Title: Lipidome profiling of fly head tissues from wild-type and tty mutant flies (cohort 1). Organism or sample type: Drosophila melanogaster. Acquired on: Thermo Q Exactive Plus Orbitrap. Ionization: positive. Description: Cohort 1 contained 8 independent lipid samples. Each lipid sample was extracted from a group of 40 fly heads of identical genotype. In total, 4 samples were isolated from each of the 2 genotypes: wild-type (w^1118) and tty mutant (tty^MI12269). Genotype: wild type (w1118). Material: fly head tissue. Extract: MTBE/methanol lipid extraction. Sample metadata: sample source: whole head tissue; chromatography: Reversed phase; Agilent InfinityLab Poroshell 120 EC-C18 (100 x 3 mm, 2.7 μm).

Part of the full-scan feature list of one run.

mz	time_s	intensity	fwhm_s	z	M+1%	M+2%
325.235	578	3.4e5	17	-	-	-
316.285	578	1.4e5	25	1	22	-
385.154	578	1.0e5	12	1	29	-
483.408	578	8.5e4	15	-	-	-
666.434	578	6.2e4	11	-	-	-
568.478	578	5.1e4	10	-	-	-
439.426	579	3.2e5	15	1	31	-
463.297	579	1.5e5	11	-	-	-
633.396	579	9.2e4	16	-	-	-
326.238	579	7.0e4	11	-	-	-
371.101	579	6.4e4	13	-	-	-
303.253	580	3.9e5	13	1	21	-
363.172	580	3.3e5	13	1	23	-
423.431	580	1.9e5	11	1	28	-
408.230	580	1.8e5	11	1	21	-
560.383	580	1.3e5	12	-	-	-
397.379	580	1.1e5	14	1	29	-
320.280	580	1.1e5	11	-	-	-
348.347	580	9.5e4	13	-	-	-
445.287	580	7.6e4	10	1	30	-
604.409	580	7.6e4	11	-	-	-
464.358	581	2.0e5	13	1	27	-
511.359	581	6.3e4	15	-	-	-
321.326	581	5.2e4	12	-	-	-
453.442	581	2.3e5	16	1	38	-
343.212	582	1.1e5	10	-	-	-
448.193	582	7.5e4	9	-	-	-
464.301	582	5.4e4	13	-	-	-
459.310	582	3.2e5	19	-	-	-
516.357	582	2.0e5	12	1	26	-
327.174	582	1.9e5	14	1	32	-
392.373	582	1.0e5	13	-	-	-
335.294	582	7.5e4	15	-	-	-
321.206	582	6.4e4	13	-	-	-
473.334	582	5.1e4	8	-	-	-
375.305	583	3.5e5	14	1	33	7
510.356	583	2.1e5	19	-	-	-
488.356	583	1.7e5	13	-	-	-
428.304	583	1.1e5	10	-	-	-
333.243	583	9.6e4	27	-	-	-
439.383	583	7.5e4	12	-	-	-
524.452	583	6.3e4	10	-	-	-
331.321	583	5.5e4	12	-	-	-
933.594	583	2.4e5	7	1	59	25
393.315	583	1.7e5	11	1	30	-
353.269	583	1.2e5	16	-	-	-
320.316	583	8.2e4	14	-	-	-
469.329	583	7.9e4	16	1	35	-
436.261	583	6.8e4	12	1	35	-
480.425	583	6.7e4	11	-	-	-
436.400	583	6.4e4	12	-	-	-
645.331	583	5.3e4	16	-	-	-
374.303	584	1.8e5	15	-	-	-
481.294	584	1.7e5	11	-	-	-
508.340	584	9.8e4	11	-	-	-
955.576	584	9.5e4	11	1	52	-
306.300	584	8.9e4	25	-	-	-
460.314	585	1.2e5	15	-	-	-
624.387	585	8.4e4	13	-	-	-
486.346	585	5.8e4	9	-	-	-
340.293	585	5.7e4	16	-	-	-
518.264	585	2.2e5	11	1	32	-
353.130	585	2.0e5	11	1	29	-
472.331	585	1.8e5	12	-	-	-
981.592	585	1.7e5	10	1	70	17
624.353	585	7.0e4	19	-	-	-
438.379	586	3.3e5	13	-	-	-
338.159	586	2.8e5	11	-	-	-
311.258	586	2.4e5	17	-	-	-
483.317	586	1.2e5	13	-	-	-
1003.574	586	9.6e4	8	1	47	-
639.321	586	8.3e4	11	1	35	-
375.251	586	7.9e4	18	-	-	-
346.180	586	6.2e4	8	-	-	-
628.499	586	5.4e4	16	-	-	-
525.276	587	1.0e5	16	-	-	-
578.277	587	9.3e4	12	-	-	-
332.201	587	1.1e5	11	1	33	-
509.335	587	8.2e4	13	-	-	-
499.282	587	5.0e4	12	-	-	-
959.610	588	4.5e5	9	1	49	18
317.181	588	4.4e5	11	1	9	-
650.439	588	3.2e5	16	-	-	-
623.349	588	2.1e5	18	-	-	-
305.259	588	6.7e4	14	-	-	-
374.248	588	6.0e4	11	-	-	-
377.326	588	5.3e4	13	-	-	-
469.312	588	1.1e5	20	-	-	-
587.356	588	6.2e4	11	1	40	-
394.353	589	2.4e5	13	1	21	-
462.298	589	1.5e5	11	-	-	-
651.443	589	1.1e5	18	-	-	-
384.193	589	6.7e4	10	-	-	-
310.217	589	5.9e4	9	-	-	-
461.326	589	5.7e4	16	-	-	-
468.309	590	4.3e5	19	-	-	-
449.317	590	1.3e5	10	1	38	-
359.222	590	9.7e4	10	-	-	-
463.332	590	7.9e4	10	-	-	-
524.273	590	3.7e5	17	-	-	-
407.269	590	7.6e4	10	1	28	-
362.212	592	1.2e5	11	-	-	-
314.269	592	7.8e4	13	-	-	-
329.269	592	4.7e5	19	1	22	-
346.295	592	1.9e5	13	1	21	-
584.473	592	6.9e4	16	-	-	-
490.290	592	5.4e4	20	-	-	-
324.290	592	5.1e4	11	-	-	-
715.312	593	6.3e4	10	-	-	-
351.251	595	3.6e5	15	1	19	-
609.250	595	6.3e4	12	-	-	-
303.232	595	6.3e4	15	1	23	-
554.176	595	1.1e5	11	1	37	-
504.368	595	8.4e4	27	-	-	-
356.352	595	6.1e4	16	-	-	-
420.332	596	2.0e5	12	1	24	-
481.294	596	1.4e5	16	1	36	-
309.240	596	1.4e5	12	1	17	-
476.338	596	8.2e4	11	1	32	-
460.342	596	5.9e4	12	-	-	-
348.196	596	5.5e4	10	-	-	-
546.416	596	9.6e4	26	-	-	-
560.431	596	6.9e4	27	1	45	-
315.232	597	2.9e5	13	-	-	-
608.392	597	4.2e5	19	1	33	-
371.352	597	1.4e5	11	-	-	-
393.334	597	1.3e5	13	-	-	-
374.363	597	1.2e5	15	-	-	-
540.447	597	1.0e5	17	1	30	-
339.251	597	8.8e4	16	-	-	-
332.258	597	7.0e4	11	-	-	-
676.455	598	1.1e5	21	1	44	-
355.070	598	9.3e4	13	1	27	-
440.314	598	8.5e4	12	1	31	-
316.235	599	6.6e4	15	-	-	-
630.374	599	6.4e4	17	-	-	-
329.190	601	5.5e4	24	-	-	-
353.341	602	2.7e5	18	1	25	-
446.363	602	1.7e5	11	-	-	-
350.327	602	1.6e5	18	-	-	-
489.336	602	1.3e5	11	-	-	-
511.318	602	8.3e4	12	1	30	-
530.457	602	7.1e4	10	-	-	-
333.300	602	9.5e4	19	-	-	-
539.352	603	7.5e4	13	-	-	-
386.363	603	1.1e5	14	1	24	-
412.295	604	7.0e4	10	-	-	-
447.366	604	5.5e4	12	-	-	-
351.326	604	1.0e5	16	-	-	-
317.269	604	8.2e4	19	-	-	-
435.232	604	5.3e4	11	-	-	-
496.421	605	1.3e5	16	-	-	-
490.338	605	7.0e4	14	-	-	-
454.389	605	6.7e4	13	1	38	-
390.313	605	2.7e5	13	1	42	30
686.358	605	9.1e4	15	-	-	-
770.452	605	5.3e4	10	-	-	-
337.272	606	1.0e5	7	-	-	-
340.285	606	6.4e4	10	-	-	-
354.337	606	1.3e5	27	-	-	-
369.336	607	1.2e5	12	1	25	-
318.300	607	1.1e5	13	-	-	-
328.285	607	5.2e4	13	-	-	-
370.368	607	5.1e4	16	-	-	-
672.424	607	8.2e4	13	1	41	-
670.326	607	6.9e4	10	-	-	-
378.206	607	5.2e4	12	-	-	-
634.408	608	2.4e5	19	-	-	-
452.394	608	1.5e5	15	-	-	-
313.159	608	7.6e4	9	1	31	-
698.366	610	2.1e5	11	-	-	-
684.369	610	3.2e5	15	-	-	-
697.382	610	9.4e4	10	-	-	-
670.824	610	6.9e4	8	2	98	-
752.441	610	6.3e4	8	-	-	-
741.290	610	5.9e4	9	-	-	-
974.959	611	1.2e5	7	2	101	-
453.398	611	5.1e4	10	-	-	-
659.788	611	2.3e5	8	-	-	-
975.962	611	1.0e5	6	-	-	-
645.819	611	1.0e5	4	-	-	-
696.361	611	5.6e4	4	-	-	-
1014.546	611	5.1e4	7	1	44	-
697.363	612	4.8e5	12	-	-	-
972.481	612	3.7e5	8	2	127	-
337.273	612	1.0e5	8	-	-	-
300.290	612	1.0e5	12	-	-	-
977.436	612	7.8e4	8	2	118	-
331.205	612	7.0e4	9	-	-	-
355.284	612	3.2e5	17	1	26	-
315.253	612	2.1e5	12	-	-	-
696.378	612	1.9e5	13	-	-	-
330.198	612	1.9e5	11	1	19	-
353.187	612	1.3e5	10	1	29	-
744.264	612	1.0e5	10	-	-	-
373.314	612	8.4e4	13	-	-	-
690.469	612	6.5e4	17	-	-	-
317.247	612	6.1e4	15	-	-	-
494.324	612	6.0e4	11	-	-	-
685.372	612	5.8e4	11	-	-	-
